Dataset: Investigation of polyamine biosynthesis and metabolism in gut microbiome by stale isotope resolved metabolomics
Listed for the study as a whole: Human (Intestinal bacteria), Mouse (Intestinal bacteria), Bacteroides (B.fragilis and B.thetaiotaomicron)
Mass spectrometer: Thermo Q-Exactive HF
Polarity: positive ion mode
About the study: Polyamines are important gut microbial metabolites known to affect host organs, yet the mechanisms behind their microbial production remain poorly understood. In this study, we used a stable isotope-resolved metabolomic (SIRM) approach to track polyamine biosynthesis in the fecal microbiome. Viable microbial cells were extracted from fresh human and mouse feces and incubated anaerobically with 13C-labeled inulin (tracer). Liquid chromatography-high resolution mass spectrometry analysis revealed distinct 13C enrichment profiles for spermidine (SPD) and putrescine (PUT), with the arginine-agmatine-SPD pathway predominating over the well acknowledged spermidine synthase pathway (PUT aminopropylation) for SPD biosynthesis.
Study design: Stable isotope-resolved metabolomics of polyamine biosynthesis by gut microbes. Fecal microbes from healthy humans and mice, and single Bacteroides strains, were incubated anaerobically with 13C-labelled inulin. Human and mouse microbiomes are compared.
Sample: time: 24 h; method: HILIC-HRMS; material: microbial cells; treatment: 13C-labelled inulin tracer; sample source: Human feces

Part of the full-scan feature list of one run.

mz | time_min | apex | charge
267.1337 | 2.12 | 4.2e5 | -
730.3585 | 2.12 | 4.2e5 | -
373.2808 | 2.12 | 3.8e5 | -
320.1638 | 2.12 | 3.8e5 | -
389.2028 | 2.12 | 3.7e5 | -
333.1764 | 2.12 | 3.4e5 | -
352.1866 | 2.12 | 3.4e5 | -
604.2965 | 2.12 | 3.4e5 | 1
272.1603 | 2.12 | 3.3e5 | -
525.3392 | 2.12 | 3.3e5 | -
360.2119 | 2.12 | 3.0e5 | -
222.1439 | 2.12 | 3.0e5 | -
290.1345 | 2.12 | 2.9e5 | -
192.1334 | 2.12 | 2.8e5 | -
322.1762 | 2.12 | 2.8e5 | -
236.1595 | 2.12 | 2.8e5 | -
330.1656 | 2.12 | 2.7e5 | -
190.1073 | 2.12 | 2.7e5 | -
560.2906 | 2.12 | 2.4e5 | 1
603.3118 | 2.12 | 2.4e5 | -
348.1763 | 2.12 | 2.4e5 | -
604.8476 | 2.12 | 2.3e5 | -
382.1969 | 2.12 | 2.3e5 | -
262.1399 | 2.12 | 2.3e5 | -
555.2444 | 2.12 | 2.2e5 | -
294.1447 | 2.12 | 2.2e5 | -
236.1869 | 2.12 | 2.1e5 | -
393.2125 | 2.12 | 2.1e5 | -
403.2170 | 2.12 | 2.0e5 | -
201.1233 | 2.12 | 2.0e5 | -
400.2188 | 2.12 | 2.0e5 | -
598.8353 | 2.12 | 2.0e5 | -
246.1447 | 2.13 | 2.4e6 | 1
229.1182 | 2.13 | 8.1e5 | -
274.1760 | 2.13 | 7.9e5 | 1
359.2649 | 2.13 | 5.3e5 | 1
264.2011 | 2.13 | 3.4e5 | -
576.3022 | 2.13 | 3.1e5 | -
378.2020 | 2.13 | 2.7e5 | -
377.1839 | 2.13 | 2.1e5 | -
337.6788 | 2.13 | 3.8e5 | -
143.1179 | 2.13 | 2.0e5 | -
205.1182 | 2.14 | 8.6e5 | -
162.0582 | 2.14 | 4.1e5 | -
329.1495 | 2.14 | 2.3e5 | -
258.1811 | 2.16 | 1.3e6 | 1
175.1077 | 2.16 | 1.0e6 | -
187.1076 | 2.16 | 8.9e5 | -
260.1877 | 2.16 | 8.3e5 | -
279.1336 | 2.16 | 5.3e5 | -
244.1290 | 2.16 | 5.3e5 | -
332.0752 | 2.16 | 4.4e5 | -
261.1911 | 2.16 | 4.0e5 | -
263.1978 | 2.16 | 3.9e5 | -
331.2336 | 2.16 | 3.8e5 | -
195.1228 | 2.16 | 3.7e5 | -
217.1182 | 2.16 | 3.2e5 | -
348.0701 | 2.16 | 2.9e5 | -
645.3743 | 2.17 | 2.4e5 | 1
617.3437 | 2.17 | 2.0e5 | 1
161.0920 | 2.19 | 1.5e6 | -
176.0917 | 2.19 | 9.6e5 | -
204.0866 | 2.19 | 8.2e5 | -
191.1025 | 2.19 | 7.5e5 | -
164.1021 | 2.19 | 7.2e5 | -
201.0869 | 2.19 | 6.6e5 | -
262.1945 | 2.19 | 5.4e5 | -
218.1134 | 2.19 | 4.4e5 | -
86.0970 | 2.19 | 2.9e5 | -
231.0974 | 2.19 | 2.4e5 | -
167.1121 | 2.19 | 2.2e5 | -
387.2711 | 2.19 | 2.1e5 | -
248.1239 | 2.19 | 2.0e5 | -
233.1130 | 2.19 | 2.0e5 | -
393.2856 | 2.24 | 8.2e5 | 1
277.1392 | 2.24 | 6.7e5 | -
163.0987 | 2.24 | 3.8e5 | -
347.2285 | 2.24 | 3.0e5 | -
123.0805 | 2.24 | 2.7e5 | -
243.1827 | 2.25 | 1.7e6 | 2
148.0426 | 2.25 | 1.5e6 | -
214.0497 | 2.25 | 9.9e5 | 1
184.0733 | 2.25 | 5.0e5 | -
196.0911 | 2.25 | 3.5e5 | -
315.0430 | 2.25 | 2.9e5 | -
256.8502 | 2.25 | 2.1e5 | -
207.0973 | 2.25 | 2.0e5 | -
124.0870 | 2.25 | 2.4e5 | -
146.0270 | 2.26 | 2.7e6 | 1
159.0651 | 2.26 | 8.1e5 | -
168.0766 | 2.26 | 4.5e5 | -
253.1182 | 2.26 | 4.0e5 | -
258.1704 | 2.26 | 2.6e5 | -
300.7002 | 2.26 | 2.5e5 | -
204.0977 | 2.26 | 2.4e5 | -
222.1074 | 2.30 | 1.6e6 | -
244.1905 | 2.30 | 7.5e5 | -
191.0742 | 2.30 | 5.0e5 | -
219.0973 | 2.30 | 4.9e5 | -
172.0603 | 2.30 | 4.1e5 | -
